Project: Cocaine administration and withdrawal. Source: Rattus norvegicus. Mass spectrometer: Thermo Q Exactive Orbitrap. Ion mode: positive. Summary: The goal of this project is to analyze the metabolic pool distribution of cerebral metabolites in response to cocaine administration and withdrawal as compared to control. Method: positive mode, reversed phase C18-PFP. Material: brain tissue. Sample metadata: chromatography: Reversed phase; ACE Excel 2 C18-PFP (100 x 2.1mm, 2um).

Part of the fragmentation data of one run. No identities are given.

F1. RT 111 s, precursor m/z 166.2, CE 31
{120.1, 100}
{121.2, 3}
{149.0, 4}

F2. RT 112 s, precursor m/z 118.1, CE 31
{72.1, 100}

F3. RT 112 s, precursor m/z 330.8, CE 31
{120.1, 7}
{166.1, 100}
{283.7, 2}
{312.0, 1}
{313.2, 3}

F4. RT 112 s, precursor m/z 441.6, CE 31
{276.0, 45}
{325.3, 38}
{384.3, 29}
{395.1, 45}
{397.4, 38}
{423.3, 89}
{424.2, 100}
{428.4, 26}
{431.5, 27}
{432.5, 29}

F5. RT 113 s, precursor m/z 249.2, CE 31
{81.1, 13}
{85.1, 21}
{95.1, 19}
{113.1, 28}
{122.2, 17}
{137.1, 100}
{138.2, 9}
{178.2, 41}
{221.2, 17}
{249.2, 27}

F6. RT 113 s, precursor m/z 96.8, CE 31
{55.2, 37}
{67.1, 11}
{68.1, 9}
{69.2, 98}
{79.1, 100}
{82.2, 6}
{88.2, 5}
{97.1, 6}

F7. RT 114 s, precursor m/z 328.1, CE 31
{310.2, 100}

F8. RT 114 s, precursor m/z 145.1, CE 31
{85.1, 100}
{86.1, 6}
{99.1, 4}
{103.1, 4}
{127.0, 47}

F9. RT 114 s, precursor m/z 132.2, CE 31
{86.1, 100}

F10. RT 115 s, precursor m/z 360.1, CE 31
{124.1, 4}
{180.2, 5}
{198.1, 100}

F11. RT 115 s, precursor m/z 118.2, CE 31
{72.1, 100}

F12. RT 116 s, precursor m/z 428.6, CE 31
{347.7, 100}

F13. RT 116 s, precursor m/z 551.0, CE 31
{192.1, 6}
{194.2, 1}
{196.1, 30}
{198.2, 7}
{313.2, 1}
{330.1, 7}
{389.1, 100}
{515.1, 1}
{533.2, 3}

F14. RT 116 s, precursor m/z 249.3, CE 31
{81.1, 11}
{85.1, 18}
{95.1, 16}
{113.1, 21}
{122.2, 15}
{137.2, 100}
{138.2, 9}
{178.2, 30}
{221.2, 15}
{249.2, 24}

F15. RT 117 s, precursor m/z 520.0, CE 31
{154.1, 3}
{196.1, 100}
{358.0, 28}

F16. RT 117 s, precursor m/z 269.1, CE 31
{206.1, 13}
{223.1, 28}
{252.0, 100}
{253.1, 3}

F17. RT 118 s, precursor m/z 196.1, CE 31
{89.1, 12}
{121.1, 45}
{133.1, 13}
{140.1, 7}
{164.0, 42}
{168.1, 100}
{169.2, 9}
{177.0, 6}
{181.1, 12}
{196.2, 5}

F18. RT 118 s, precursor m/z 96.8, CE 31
{55.1, 99}
{67.1, 12}
{68.5, 10}
{69.2, 100}
{79.1, 82}
{96.5, 5}
{97.1, 34}

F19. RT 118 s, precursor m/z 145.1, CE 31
{85.1, 100}
{86.1, 7}
{99.1, 4}
{103.1, 5}
{127.0, 51}

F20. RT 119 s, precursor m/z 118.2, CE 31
{72.2, 100}

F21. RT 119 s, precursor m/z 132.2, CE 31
{86.1, 100}

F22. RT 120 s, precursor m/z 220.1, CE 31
{72.1, 2}
{90.1, 42}
{116.1, 5}
{174.2, 4}
{184.2, 25}
{202.1, 100}

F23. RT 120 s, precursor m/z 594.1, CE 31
{223.2, 3}
{239.1, 6}
{258.2, 4}
{317.1, 3}
{356.2, 2}
{375.1, 10}
{414.9, 13}
{432.1, 100}
{576.1, 4}
{577.0, 3}

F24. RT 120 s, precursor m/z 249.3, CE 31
{81.2, 12}
{85.1, 23}
{95.1, 19}
{113.1, 26}
{122.2, 19}
{137.1, 100}
{138.2, 10}
{178.2, 42}
{221.2, 16}
{249.3, 26}

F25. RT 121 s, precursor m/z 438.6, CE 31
{152.1, 31}
{196.2, 72}
{223.2, 87}
{224.2, 23}
{337.3, 28}
{376.1, 25}
{410.3, 22}
{419.3, 24}
{420.2, 64}
{421.3, 100}

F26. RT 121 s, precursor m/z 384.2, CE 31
{220.1, 4}
{221.1, 5}
{252.1, 100}
{253.2, 6}

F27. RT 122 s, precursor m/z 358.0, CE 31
{137.2, 4}
{154.2, 2}
{196.2, 100}
{268.9, 1}
{272.6, 1}
{314.3, 1}
{329.6, 1}
{340.0, 15}

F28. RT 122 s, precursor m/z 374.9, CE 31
{271.4, 4}
{299.0, 4}
{314.3, 9}
{315.4, 3}
{317.3, 3}
{340.1, 66}
{352.9, 3}
{356.2, 3}
{357.3, 48}
{358.0, 100}

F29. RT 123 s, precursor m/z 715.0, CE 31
{357.9, 100}
{519.4, 1}
{520.1, 4}
{552.7, 5}
{666.6, 1}

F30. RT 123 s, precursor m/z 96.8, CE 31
{55.2, 35}
{66.9, 2}
{68.4, 33}
{69.1, 100}
{70.1, 3}
{79.1, 34}
{97.2, 6}

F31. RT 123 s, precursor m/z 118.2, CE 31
{72.1, 100}

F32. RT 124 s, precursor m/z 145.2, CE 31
{85.1, 100}
{86.2, 6}
{99.2, 3}
{103.2, 5}
{127.0, 49}

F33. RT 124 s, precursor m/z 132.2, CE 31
{86.2, 100}

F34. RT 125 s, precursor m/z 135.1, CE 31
{89.2, 100}
{107.1, 2}

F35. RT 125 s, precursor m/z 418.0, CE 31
{223.2, 4}
{360.3, 3}
{384.3, 14}
{387.7, 5}
{399.4, 20}
{400.1, 100}
{401.1, 4}
{405.1, 4}
{406.8, 12}
{408.0, 6}

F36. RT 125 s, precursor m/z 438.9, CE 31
{135.2, 3}
{152.2, 27}
{153.2, 2}
{194.2, 2}
{223.1, 100}
{224.1, 9}
{355.7, 2}
{360.9, 2}
{405.8, 2}
{419.2, 2}

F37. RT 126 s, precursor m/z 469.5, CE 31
{157.1, 100}
{158.3, 14}
{185.1, 100}
{186.1, 11}
{256.1, 12}
{405.0, 8}
{448.2, 8}
{450.2, 34}
{451.2, 30}
{454.3, 9}

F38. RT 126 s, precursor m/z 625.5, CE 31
{256.1, 8}
{419.1, 12}
{503.5, 58}
{532.2, 8}
{540.2, 17}
{564.0, 100}
{572.1, 23}
{601.5, 10}
{604.8, 13}
{607.5, 30}

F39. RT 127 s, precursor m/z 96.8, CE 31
{55.1, 17}
{57.0, 2}
{67.0, 21}
{68.5, 10}
{69.2, 100}
{70.2, 3}
{79.2, 11}
{88.0, 2}
{97.0, 9}

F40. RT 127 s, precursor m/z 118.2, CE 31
{72.1, 100}

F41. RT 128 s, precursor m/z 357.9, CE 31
{196.1, 100}
{258.3, 20}
{269.2, 57}
{301.3, 76}
{302.3, 24}
{311.2, 26}
{339.3, 55}
{340.2, 44}
{341.3, 25}
{348.2, 23}

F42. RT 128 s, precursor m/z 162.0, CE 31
{115.3, 19}
{117.1, 26}
{118.2, 22}
{130.0, 36}
{131.9, 41}
{134.2, 27}
{143.1, 62}
{144.1, 100}
{145.1, 76}
{162.1, 88}

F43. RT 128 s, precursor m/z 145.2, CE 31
{85.1, 100}
{86.1, 6}
{99.2, 4}
{103.2, 5}
{127.0, 50}

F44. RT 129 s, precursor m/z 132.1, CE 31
{86.1, 100}
{113.1, 1}

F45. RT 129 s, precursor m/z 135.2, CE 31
{89.2, 100}
{107.1, 2}

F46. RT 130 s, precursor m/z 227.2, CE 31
{100.1, 6}
{117.2, 2}
{129.2, 4}
{142.2, 1}
{209.2, 100}
{210.2, 5}

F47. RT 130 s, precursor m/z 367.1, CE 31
{229.1, 12}
{271.2, 4}
{331.2, 11}
{349.1, 100}

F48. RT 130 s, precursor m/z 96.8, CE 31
{55.1, 42}
{56.3, 18}
{57.0, 8}
{69.2, 100}
{79.1, 94}

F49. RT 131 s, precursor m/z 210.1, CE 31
{191.1, 26}
{192.1, 100}
{193.1, 41}

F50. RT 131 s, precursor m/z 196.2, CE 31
{137.1, 42}
{138.1, 2}
{154.1, 100}
{155.1, 2}
{164.0, 5}
{179.1, 5}

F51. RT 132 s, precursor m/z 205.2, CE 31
{188.1, 100}

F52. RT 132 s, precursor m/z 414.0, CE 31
{146.2, 2}
{150.1, 1}
{188.1, 32}
{191.1, 6}
{192.2, 17}
{193.1, 8}
{205.1, 96}
{206.2, 2}
{209.2, 8}
{210.1, 100}

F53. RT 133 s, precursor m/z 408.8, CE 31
{146.1, 2}
{188.1, 27}
{205.1, 100}

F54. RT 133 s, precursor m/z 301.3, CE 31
{145.1, 100}
{159.1, 47}
{160.1, 17}
{201.1, 57}
{202.2, 18}
{203.2, 19}
{244.2, 91}
{245.3, 39}
{286.2, 90}
{287.3, 19}

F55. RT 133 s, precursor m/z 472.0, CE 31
{135.1, 3}
{152.2, 29}
{153.2, 2}
{176.3, 2}
{223.1, 100}
{224.2, 10}
{267.1, 4}
{405.5, 3}
{413.9, 3}
{454.3, 3}

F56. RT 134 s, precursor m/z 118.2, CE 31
{72.1, 100}

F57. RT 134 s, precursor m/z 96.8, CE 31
{55.2, 36}
{58.3, 7}
{67.3, 8}
{68.3, 31}
{69.1, 82}
{79.2, 100}
{97.1, 7}

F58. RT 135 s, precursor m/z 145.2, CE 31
{85.1, 100}
{86.1, 6}
{99.1, 4}
{103.1, 5}
{118.1, 6}
{127.1, 49}

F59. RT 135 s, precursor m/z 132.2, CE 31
{86.2, 100}

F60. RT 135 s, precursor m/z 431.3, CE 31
{157.2, 6}
{203.0, 14}
{317.3, 6}
{335.9, 14}
{344.9, 8}
{349.7, 14}
{358.7, 7}
{413.2, 11}
{414.3, 22}
{419.2, 100}

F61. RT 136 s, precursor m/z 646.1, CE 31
{317.3, 9}
{446.3, 10}
{536.1, 28}
{545.1, 100}
{545.9, 11}
{571.6, 14}
{580.5, 19}
{589.3, 16}
{628.7, 13}
{637.2, 75}

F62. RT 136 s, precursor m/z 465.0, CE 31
{161.2, 4}
{189.0, 10}
{395.6, 7}
{400.4, 4}
{409.4, 7}
{438.2, 7}
{444.2, 100}
{446.4, 5}
{447.2, 4}
{452.9, 30}

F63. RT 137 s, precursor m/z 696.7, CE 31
{544.9, 62}
{545.5, 32}
{602.6, 32}
{622.1, 34}
{630.9, 35}
{631.6, 23}
{640.1, 45}
{674.5, 36}
{678.6, 29}
{687.6, 100}

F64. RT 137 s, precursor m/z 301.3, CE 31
{145.1, 47}
{159.2, 20}
{160.1, 24}
{201.1, 59}
{202.2, 12}
{203.2, 19}
{220.2, 26}
{230.2, 15}
{244.2, 100}
{245.2, 22}

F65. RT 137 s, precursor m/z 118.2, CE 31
{72.1, 100}

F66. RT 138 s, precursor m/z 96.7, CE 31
{55.2, 25}
{67.1, 2}
{68.1, 4}
{69.0, 100}
{78.0, 7}
{79.1, 63}

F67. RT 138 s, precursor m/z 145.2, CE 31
{85.1, 100}
{86.1, 6}
{98.2, 1}
{99.1, 4}
{103.1, 4}
{127.0, 52}

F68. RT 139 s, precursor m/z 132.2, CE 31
{86.1, 100}

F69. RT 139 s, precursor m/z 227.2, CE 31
{100.1, 7}
{117.1, 2}
{209.2, 100}
{210.2, 5}

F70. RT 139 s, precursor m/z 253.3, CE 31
{120.1, 2}
{154.1, 3}
{169.2, 1}
{197.2, 3}
{210.2, 2}
{225.3, 100}
{226.3, 9}
{235.3, 1}

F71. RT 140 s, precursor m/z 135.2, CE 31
{89.2, 100}
{107.1, 2}

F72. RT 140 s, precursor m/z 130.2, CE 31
{57.2, 15}
{72.2, 1}
{74.1, 100}
{75.2, 3}
{84.1, 4}
{112.1, 2}
{113.1, 1}
{130.2, 54}

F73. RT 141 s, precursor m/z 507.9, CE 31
{225.2, 7}
{401.9, 6}
{415.3, 13}
{446.2, 14}
{450.9, 14}
{464.8, 45}
{466.0, 11}
{484.3, 16}
{489.9, 18}
{495.9, 100}

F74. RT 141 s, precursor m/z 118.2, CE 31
{72.2, 100}

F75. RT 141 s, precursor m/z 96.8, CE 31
{55.1, 27}
{67.2, 5}
{68.3, 13}
{69.2, 100}
{70.2, 3}
{78.1, 3}
{79.1, 76}
{97.1, 8}

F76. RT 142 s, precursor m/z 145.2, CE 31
{85.1, 100}
{86.1, 7}
{99.1, 4}
{103.1, 5}
{127.1, 53}

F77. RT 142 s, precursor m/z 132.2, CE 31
{86.1, 100}

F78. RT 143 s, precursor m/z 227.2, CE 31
{100.2, 6}
{117.1, 2}
{209.2, 100}
{210.2, 5}

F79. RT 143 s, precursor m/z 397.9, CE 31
{156.1, 27}
{252.2, 32}
{255.2, 18}
{318.2, 36}
{318.9, 15}
{339.7, 58}
{353.9, 100}
{358.8, 20}
{385.8, 55}
{391.6, 77}

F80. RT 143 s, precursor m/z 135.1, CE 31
{89.1, 100}
{107.1, 2}

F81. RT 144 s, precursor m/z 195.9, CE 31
{89.2, 2}
{133.1, 3}
{137.1, 3}
{138.2, 3}
{151.0, 4}
{154.1, 7}
{163.9, 100}
{177.1, 6}
{178.0, 9}
{179.1, 4}

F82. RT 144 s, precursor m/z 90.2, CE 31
{58.2, 2}
{59.2, 2}
{61.5, 24}
{62.1, 21}
{68.5, 1}
{72.1, 100}
{73.2, 9}
{90.4, 2}

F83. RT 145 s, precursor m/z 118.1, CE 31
{72.1, 100}

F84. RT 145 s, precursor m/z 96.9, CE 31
{55.2, 50}
{56.1, 14}
{67.2, 28}
{68.2, 19}
{69.1, 100}
{70.3, 26}
{78.1, 5}
{79.2, 47}
{81.1, 5}
{97.2, 26}

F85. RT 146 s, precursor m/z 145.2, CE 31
{85.1, 100}
{86.1, 7}
{99.1, 4}
{103.1, 5}
{127.0, 51}

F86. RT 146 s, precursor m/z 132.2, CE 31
{86.1, 100}
{113.0, 1}

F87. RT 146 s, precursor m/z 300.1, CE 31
{283.1, 100}

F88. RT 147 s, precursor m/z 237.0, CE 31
{162.1, 100}

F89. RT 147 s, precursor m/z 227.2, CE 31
{100.1, 6}
{114.1, 2}
{117.2, 2}
{209.2, 100}
{210.2, 3}

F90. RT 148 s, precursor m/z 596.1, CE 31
{452.4, 21}
{460.6, 96}
{487.8, 35}
{488.4, 20}
{493.0, 13}
{501.9, 100}
{502.9, 12}
{525.9, 22}
{526.9, 8}
{585.9, 8}

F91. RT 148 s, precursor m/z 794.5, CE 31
{537.3, 21}
{681.4, 31}
{690.1, 100}
{691.1, 31}
{717.3, 83}
{718.4, 19}
{723.1, 60}
{779.2, 28}
{782.0, 33}
{782.8, 44}

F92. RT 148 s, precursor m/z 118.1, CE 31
{72.1, 100}

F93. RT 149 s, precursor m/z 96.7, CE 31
{55.1, 79}
{68.0, 3}
{69.1, 100}
{79.2, 90}
{96.9, 4}

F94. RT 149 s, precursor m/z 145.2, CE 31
{85.1, 100}
{86.2, 7}
{99.1, 4}
{103.2, 5}
{127.1, 49}

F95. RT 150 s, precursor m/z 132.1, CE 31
{86.1, 100}
{113.1, 1}

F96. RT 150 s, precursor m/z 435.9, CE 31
{157.1, 6}
{203.0, 12}
{317.2, 5}
{342.9, 17}
{351.9, 11}
{356.8, 13}
{365.9, 5}
{418.0, 11}
{421.5, 20}
{423.8, 100}

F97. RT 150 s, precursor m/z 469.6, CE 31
{161.2, 5}
{189.1, 13}
{402.5, 13}
{407.3, 4}
{416.4, 6}
{442.8, 5}
{446.3, 5}
{448.9, 100}
{457.5, 33}
{458.2, 7}

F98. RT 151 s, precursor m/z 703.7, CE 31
{551.9, 58}
{552.5, 35}
{609.6, 41}
{637.9, 45}
{638.6, 24}
{647.0, 43}
{681.6, 25}
{685.4, 31}
{686.2, 30}
{694.6, 100}

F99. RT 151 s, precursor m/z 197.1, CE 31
{70.1, 1}
{124.1, 3}
{151.1, 8}
{164.0, 3}
{165.0, 1}
{169.3, 5}
{178.3, 10}
{179.0, 100}
{180.1, 2}

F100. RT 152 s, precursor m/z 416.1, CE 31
{340.2, 2}
{343.1, 4}
{353.3, 1}
{399.0, 100}
